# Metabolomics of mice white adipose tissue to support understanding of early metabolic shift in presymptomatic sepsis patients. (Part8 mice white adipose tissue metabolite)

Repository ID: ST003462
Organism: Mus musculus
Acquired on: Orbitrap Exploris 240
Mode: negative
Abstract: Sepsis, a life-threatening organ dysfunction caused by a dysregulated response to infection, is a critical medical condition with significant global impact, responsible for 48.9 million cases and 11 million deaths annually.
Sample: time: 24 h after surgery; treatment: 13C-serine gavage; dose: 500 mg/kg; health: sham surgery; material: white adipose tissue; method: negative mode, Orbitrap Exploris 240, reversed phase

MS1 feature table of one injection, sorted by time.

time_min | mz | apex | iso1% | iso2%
5.56 | 339.838 | 7.8e4 | - | -
5.56 | 210.950 | 4.6e4 | - | -
5.56 | 130.875 | 4.5e4 | - | -
5.56 | 158.847 | 3.7e4 | - | -
5.56 | 609.913 | 3.4e4 | - | -
5.56 | 228.960 | 3.2e4 | - | -
5.56 | 156.895 | 3.2e4 | - | -
5.56 | 124.886 | 3.0e4 | - | -
5.56 | 341.835 | 2.8e4 | - | -
5.57 | 134.988 | 1.0e5 | - | -
5.57 | 168.836 | 1.0e5 | - | -
5.57 | 246.965 | 4.3e4 | - | -
5.57 | 310.002 | 3.8e4 | - | -
5.58 | 199.805 | 5.5e4 | - | -
5.58 | 159.860 | 3.1e4 | - | -
5.60 | 257.819 | 7.8e4 | - | -
5.62 | 357.089 | 8.7e4 | - | -
5.62 | 344.866 | 3.7e4 | - | -
5.62 | 247.885 | 2.7e4 | - | -
5.65 | 267.848 | 5.7e4 | - | -
5.66 | 189.870 | 9.3e4 | - | -
5.66 | 155.909 | 3.1e4 | - | -
5.66 | 455.758 | 2.7e4 | - | -
5.68 | 255.822 | 7.3e4 | - | -
5.68 | 317.973 | 3.0e4 | - | -
5.68 | 259.816 | 2.9e4 | - | -
5.69 | 265.851 | 7.9e4 | - | -
5.69 | 275.880 | 6.8e4 | - | -
5.70 | 599.717 | 3.4e4 | - | -
5.71 | 179.936 | 5.4e4 | - | -
5.72 | 153.913 | 7.0e4 | - | -
5.72 | 143.884 | 5.2e4 | - | -
5.73 | 611.718 | 4.4e4 | - | -
5.75 | 495.791 | 3.0e4 | - | -
5.76 | 656.715 | 9.3e4 | 35 | -
5.76 | 308.864 | 8.1e4 | - | -
5.76 | 496.790 | 3.8e4 | - | -
5.76 | 159.887 | 2.9e4 | - | -
5.77 | 465.787 | 8.4e4 | - | -
5.78 | 199.899 | 1.0e5 | - | -
5.78 | 265.890 | 4.2e4 | - | -
5.78 | 538.747 | 2.6e4 | - | -
5.79 | 342.968 | 9.5e4 | - | -
5.79 | 102.934 | 7.0e4 | - | -
5.79 | 308.989 | 6.5e4 | - | -
5.83 | 171.879 | 4.7e4 | - | -
5.84 | 455.787 | 3.4e4 | - | -
5.86 | 187.873 | 1.2e5 | - | -
5.86 | 133.907 | 9.6e4 | - | -
5.86 | 123.878 | 9.4e4 | - | -
5.86 | 498.785 | 4.9e4 | - | -
5.86 | 157.863 | 3.9e4 | - | -
5.86 | 275.918 | 3.9e4 | - | -
5.86 | 203.844 | 3.7e4 | - | -
5.86 | 115.921 | 3.6e4 | - | -
5.86 | 654.720 | 3.1e4 | - | -
5.86 | 232.859 | 3.1e4 | - | -
5.86 | 500.784 | 3.0e4 | - | -
5.86 | 134.895 | 3.0e4 | - | -
5.86 | 142.914 | 2.8e4 | - | -
5.86 | 181.907 | 2.8e4 | - | -
5.88 | 216.870 | 4.0e4 | - | -
5.88 | 215.905 | 2.7e4 | - | -
5.89 | 145.881 | 3.4e4 | - | -
5.89 | 220.909 | 2.6e4 | - | -
5.91 | 453.786 | 7.8e4 | - | -
5.91 | 262.858 | 3.5e4 | - | -
5.92 | 212.882 | 4.6e4 | - | -
5.92 | 134.914 | 2.9e4 | - | -
5.95 | 141.912 | 4.6e4 | - | -
5.95 | 169.907 | 3.4e4 | - | -
5.95 | 305.870 | 2.6e4 | - | -
5.96 | 511.793 | 1.1e5 | 26 | -
5.96 | 172.991 | 4.6e4 | - | -
5.96 | 146.931 | 4.6e4 | - | -
5.96 | 466.793 | 4.4e4 | - | -
5.96 | 195.913 | 3.5e4 | - | -
5.97 | 210.879 | 3.0e4 | - | -
5.98 | 242.887 | 8.0e4 | - | -
5.98 | 226.900 | 6.0e4 | - | -
5.98 | 125.899 | 5.7e4 | - | -
5.99 | 223.902 | 1.1e5 | - | -
5.99 | 133.907 | 1.0e5 | - | -
6.00 | 408.789 | 3.7e4 | - | -
6.00 | 94.917 | 2.7e4 | - | -
6.03 | 265.877 | 3.5e4 | - | -
6.04 | 263.866 | 4.1e4 | - | -
6.06 | 297.827 | 7.4e4 | - | -
6.06 | 321.872 | 3.3e4 | - | -
6.07 | 129.056 | 5.1e4 | - | -
6.07 | 219.951 | 3.5e4 | - | -
6.07 | 342.824 | 2.8e4 | - | -
6.08 | 309.857 | 5.1e4 | - | -
6.08 | 244.884 | 2.7e4 | - | -
6.11 | 171.012 | 1.0e5 | - | -
6.12 | 122.894 | 7.4e4 | - | -
6.13 | 213.873 | 1.0e5 | - | -
6.13 | 197.808 | 9.8e4 | - | -
6.13 | 119.907 | 8.9e4 | - | -
6.13 | 195.811 | 8.7e4 | - | -
